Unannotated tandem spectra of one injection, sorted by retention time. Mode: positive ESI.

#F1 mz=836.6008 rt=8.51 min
184.073 (100), 185.076 (13), 778.618 (5), 782.573 (9), 801.577 (4), 832.576 (5), 836.607 (13)

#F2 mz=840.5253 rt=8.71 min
122.099 (5), 157.133 (5), 184.073 (100), 185.077 (7), 234.172 (5), 264.263 (7), 342.315 (5), 343.311 (5), 599.497 (12), 723.494 (7), 724.500 (7), 778.526 (6), 778.604 (8), 779.467 (5), 782.565 (16), 783.571 (17), 820.555 (5), 836.595 (13), 836.730 (5), 837.585 (5), 837.656 (6), 838.506 (5)

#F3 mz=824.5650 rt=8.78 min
52.939 (8), 77.017 (8), 86.095 (8), 111.077 (7), 119.084 (7), 121.108 (7), 136.908 (7), 164.004 (7), 183.920 (7), 184.072 (100), 185.079 (14), 247.279 (7), 333.185 (7), 618.503 (7), 625.533 (9), 638.476 (8), 756.535 (10), 766.572 (22), 780.641 (7), 821.567 (11), 822.587 (8), 822.630 (9)

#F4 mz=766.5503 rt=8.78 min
101.074 (5), 124.998 (6), 146.978 (5), 177.107 (5), 184.074 (100), 185.076 (19), 186.076 (23), 341.308 (6), 577.523 (9), 578.540 (4), 625.520 (4), 709.518 (4), 743.557 (4), 762.595 (9), 763.595 (11)

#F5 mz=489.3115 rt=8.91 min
86.094 (12), 125.002 (14), 125.095 (14), 149.020 (12), 149.127 (11), 184.075 (15), 185.057 (11), 192.066 (11), 199.128 (14), 201.040 (12), 207.134 (10), 222.180 (9), 249.073 (10), 281.224 (14), 305.199 (13), 307.199 (11), 441.324 (10), 472.440 (9), 486.393 (10), 487.297 (10), 487.354 (10), 489.310 (100)

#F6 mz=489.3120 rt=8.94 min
93.068 (7), 101.067 (7), 125.075 (8), 136.076 (6), 154.088 (7), 164.925 (6), 185.076 (7), 191.145 (6), 199.058 (6), 200.052 (7), 201.048 (8), 202.070 (7), 213.093 (7), 329.170 (7), 363.251 (7), 395.306 (6), 401.153 (6), 418.269 (6), 430.472 (7), 475.361 (6), 487.231 (6), 489.312 (100)

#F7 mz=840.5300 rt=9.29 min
184.073 (100), 184.121 (10), 185.074 (15), 305.980 (16), 567.409 (8), 577.517 (9), 633.585 (8), 654.617 (8), 655.486 (11), 657.501 (17), 705.021 (8), 723.492 (10), 724.486 (12), 779.495 (9), 781.491 (9), 782.561 (13), 783.563 (10), 785.514 (8), 836.623 (9), 837.634 (14), 838.556 (14), 840.526 (15)

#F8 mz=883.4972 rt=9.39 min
115.073 (16), 155.069 (16), 170.151 (17), 184.071 (61), 233.197 (16), 283.014 (30), 283.998 (16), 305.979 (100), 306.027 (21), 306.983 (28), 363.160 (18), 517.142 (16), 522.349 (17), 603.525 (24), 605.545 (18), 760.595 (21), 782.576 (21), 879.643 (20), 880.748 (18), 880.816 (16), 881.533 (17), 883.506 (21)

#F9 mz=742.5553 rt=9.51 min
109.102 (5), 147.114 (4), 184.072 (100), 185.074 (5), 599.503 (7), 603.534 (28), 604.533 (10), 605.544 (13), 683.483 (6)

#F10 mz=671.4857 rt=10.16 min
109.100 (11), 147.078 (11), 151.109 (12), 163.110 (9), 183.139 (10), 229.129 (11), 251.232 (9), 252.265 (10), 263.233 (9), 264.266 (16), 283.275 (17), 311.290 (10), 313.272 (13), 314.281 (11), 319.221 (16), 327.200 (9), 353.265 (9), 451.717 (11), 571.384 (12), 617.940 (11), 669.412 (11), 671.486 (100)

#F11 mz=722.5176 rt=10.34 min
101.073 (9), 101.095 (9), 117.090 (16), 184.073 (27), 185.077 (14), 200.128 (10), 203.131 (12), 261.166 (14), 435.303 (9), 542.496 (19), 543.517 (10), 549.586 (9), 577.514 (17), 578.531 (22), 605.543 (18), 607.570 (11), 633.614 (9), 666.484 (100), 667.483 (15), 719.555 (10), 719.638 (12), 720.579 (15)

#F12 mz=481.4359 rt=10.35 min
89.106 (15), 90.976 (16), 111.122 (18), 120.854 (13), 132.101 (17), 229.108 (15), 242.266 (14), 242.288 (18), 253.102 (12), 317.195 (14), 326.308 (100), 327.297 (15), 327.323 (12), 336.367 (35), 338.303 (14), 368.353 (35), 387.172 (16), 437.381 (18), 440.353 (16), 478.448 (12), 479.274 (14), 479.443 (24)

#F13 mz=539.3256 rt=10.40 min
86.096 (15), 103.041 (14), 136.999 (12), 177.086 (12), 178.114 (11), 245.133 (11), 281.295 (52), 282.280 (100), 283.280 (20), 299.308 (44), 378.328 (14), 441.215 (14), 497.281 (66), 497.341 (11), 498.279 (24), 498.361 (11), 499.281 (46), 500.282 (16), 515.304 (12), 537.299 (11), 537.532 (17), 539.327 (30)

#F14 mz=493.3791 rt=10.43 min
101.055 (10), 156.158 (11), 178.130 (9), 182.088 (10), 253.044 (35), 309.103 (41), 310.110 (10), 318.797 (10), 337.693 (11), 366.170 (10), 405.269 (10), 405.329 (100), 405.407 (10), 406.331 (22), 433.318 (59), 434.330 (23), 451.330 (19), 452.332 (27), 454.329 (10), 490.378 (10), 490.510 (10), 493.378 (14)

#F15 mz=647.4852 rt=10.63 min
101.073 (11), 149.997 (10), 191.131 (11), 216.926 (11), 221.139 (10), 229.144 (13), 233.091 (10), 256.199 (9), 264.269 (16), 277.178 (9), 313.274 (9), 334.209 (12), 335.093 (10), 335.257 (9), 391.240 (13), 397.828 (9), 507.383 (13), 547.398 (11), 630.630 (10), 645.471 (100), 645.615 (13), 647.482 (54)

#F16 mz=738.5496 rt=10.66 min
80.946 (11), 115.075 (11), 155.171 (12), 175.147 (11), 184.073 (76), 185.075 (17), 185.111 (11), 203.205 (10), 207.126 (10), 311.227 (12), 311.290 (10), 313.274 (15), 314.274 (16), 419.217 (10), 485.198 (10), 492.331 (12), 511.844 (11), 515.249 (10), 599.503 (19), 735.455 (10), 736.585 (13), 738.548 (100)

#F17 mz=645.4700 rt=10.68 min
95.052 (13), 98.982 (16), 112.088 (14), 123.113 (13), 133.081 (14), 149.134 (15), 151.149 (14), 173.119 (14), 177.111 (13), 216.920 (17), 227.135 (14), 231.177 (15), 241.203 (13), 247.198 (14), 262.041 (13), 276.206 (14), 280.235 (14), 314.277 (14), 315.278 (20), 333.200 (18), 642.516 (21), 645.469 (100)

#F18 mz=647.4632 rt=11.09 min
98.983 (16), 129.066 (15), 139.035 (16), 161.128 (15), 199.114 (16), 223.156 (15), 237.151 (16), 250.261 (18), 252.271 (18), 264.268 (26), 282.272 (17), 291.111 (19), 307.262 (15), 312.848 (16), 314.278 (17), 329.246 (16), 347.185 (15), 588.516 (28), 591.384 (18), 645.371 (15), 645.468 (15), 647.459 (100)

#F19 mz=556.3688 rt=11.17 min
88.046 (82), 105.069 (100), 123.080 (74), 133.092 (73), 135.002 (66), 156.994 (77), 161.115 (70), 183.209 (85), 192.916 (72), 251.020 (62), 269.100 (59), 271.280 (60), 321.173 (61), 413.296 (60), 450.386 (61), 492.494 (61), 502.332 (80), 535.456 (76), 536.496 (83), 539.331 (62), 553.335 (78), 554.532 (79)

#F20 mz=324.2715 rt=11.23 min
65.961 (8), 99.011 (5), 112.020 (8), 113.037 (4), 174.866 (5), 205.204 (4), 210.134 (5), 216.048 (6), 218.753 (5), 255.136 (4), 266.190 (9), 283.171 (6), 321.155 (4), 324.273 (100)

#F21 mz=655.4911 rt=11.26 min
99.045 (13), 127.150 (9), 187.105 (8), 200.097 (10), 213.116 (9), 277.215 (10), 301.219 (10), 316.237 (8), 318.220 (9), 319.231 (9), 321.248 (9), 339.306 (8), 340.288 (11), 341.305 (8), 353.857 (8), 372.095 (10), 561.360 (8), 589.540 (16), 600.513 (9), 613.004 (11), 653.476 (9), 655.492 (100)

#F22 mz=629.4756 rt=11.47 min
109.096 (16), 117.092 (20), 124.086 (19), 137.131 (22), 149.132 (18), 154.125 (15), 155.102 (20), 158.960 (19), 179.113 (20), 277.222 (17), 283.268 (16), 316.286 (17), 317.212 (43), 317.255 (21), 318.208 (23), 341.003 (19), 373.234 (27), 402.991 (17), 429.277 (19), 558.488 (16), 592.512 (34), 629.473 (100)

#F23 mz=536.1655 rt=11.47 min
147.064 (16), 149.044 (21), 221.087 (20), 223.063 (13), 250.249 (16), 262.253 (29), 263.260 (23), 281.052 (53), 281.301 (18), 282.052 (13), 282.279 (45), 283.284 (14), 299.061 (100), 299.307 (29), 300.064 (26), 344.982 (17), 345.013 (12), 359.028 (21), 415.040 (29), 416.047 (18), 503.111 (24), 519.502 (12)

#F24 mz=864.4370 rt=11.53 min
87.041 (14), 88.047 (15), 119.088 (16), 120.087 (21), 129.057 (20), 133.085 (13), 203.122 (17), 277.109 (13), 415.209 (22), 428.054 (14), 428.249 (21), 429.178 (16), 429.252 (21), 430.263 (18), 468.236 (13), 542.492 (22), 574.308 (17), 586.415 (13), 666.489 (33), 725.559 (13), 848.749 (13), 864.440 (100)

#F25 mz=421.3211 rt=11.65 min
60.940 (7), 148.087 (10), 150.065 (6), 174.984 (6), 181.079 (7), 183.061 (9), 194.080 (5), 203.040 (7), 207.092 (7), 208.103 (6), 211.088 (10), 212.087 (8), 214.983 (6), 219.091 (7), 231.131 (6), 234.151 (6), 296.990 (5), 298.132 (8), 306.308 (6), 372.301 (9), 404.321 (8), 421.319 (100)

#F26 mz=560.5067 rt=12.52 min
121.092 (10), 165.106 (9), 177.994 (11), 181.059 (13), 184.889 (9), 187.039 (11), 229.954 (9), 233.030 (8), 242.287 (11), 254.962 (9), 283.301 (12), 288.899 (12), 293.210 (9), 311.265 (10), 340.720 (10), 355.211 (12), 393.005 (9), 408.376 (8), 493.341 (8), 557.588 (9), 558.560 (9), 560.500 (100)

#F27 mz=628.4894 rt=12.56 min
95.084 (9), 113.098 (12), 147.012 (10), 158.960 (12), 188.043 (10), 215.111 (11), 263.233 (10), 265.207 (12), 270.236 (11), 297.295 (9), 299.255 (11), 313.273 (11), 337.280 (13), 355.068 (18), 467.359 (10), 505.946 (11), 560.499 (100), 561.497 (50), 562.498 (15), 575.506 (19), 610.542 (10), 626.655 (12)

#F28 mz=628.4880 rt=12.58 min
124.924 (9), 146.979 (12), 200.122 (13), 213.156 (10), 242.284 (8), 250.257 (11), 259.921 (10), 264.263 (11), 273.211 (8), 313.271 (20), 314.272 (11), 337.805 (9), 353.227 (11), 355.291 (8), 507.996 (12), 560.502 (100), 560.619 (8), 561.501 (32), 562.507 (13), 585.411 (10), 625.900 (12), 626.741 (8)

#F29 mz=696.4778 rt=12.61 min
87.042 (22), 145.091 (20), 149.032 (15), 184.074 (13), 203.122 (21), 247.260 (12), 311.212 (12), 311.296 (14), 340.140 (13), 364.259 (12), 376.940 (11), 392.335 (12), 395.171 (14), 432.656 (11), 438.323 (15), 500.763 (14), 560.498 (100), 561.507 (44), 577.510 (15), 605.270 (13), 676.305 (12), 694.635 (29)

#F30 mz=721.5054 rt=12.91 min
181.121 (4), 184.070 (8), 206.111 (4), 495.257 (9), 496.277 (7), 542.485 (5), 551.333 (6), 577.525 (4), 606.551 (5), 607.397 (10), 625.512 (5), 664.458 (11), 685.433 (100), 686.428 (5)

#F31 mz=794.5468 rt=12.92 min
129.066 (12), 130.096 (38), 130.157 (20), 132.100 (31), 135.098 (12), 136.086 (12), 146.980 (22), 331.203 (13), 362.936 (14), 495.264 (18), 551.329 (55), 552.332 (22), 597.844 (13), 607.393 (32), 608.392 (27), 609.396 (16), 663.450 (100), 663.525 (14), 664.457 (22), 666.534 (12), 737.478 (12), 750.865 (11)

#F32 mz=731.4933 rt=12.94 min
87.043 (5), 184.073 (9), 551.309 (4), 608.396 (5), 628.473 (5), 661.550 (4), 663.454 (6), 685.433 (7), 686.439 (100), 687.441 (79), 687.522 (5), 688.446 (16), 689.450 (5)

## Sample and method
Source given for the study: Homo sapiens
Instrument: maXis
Preparation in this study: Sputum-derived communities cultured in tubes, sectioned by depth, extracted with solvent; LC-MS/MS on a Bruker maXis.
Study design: Cultured microbial communities from cystic fibrosis sputum were grown in tubes and sectioned along an oxygen gradient. Tubes were treated with antibiotics (tobramycin) or left untreated, and sections were profiled by LC-MS.
Sample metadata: treatment: tobramycin; material: sputum culture section
Title: 3D WinCF Tubes
Tags: cystic fibrosis
Repository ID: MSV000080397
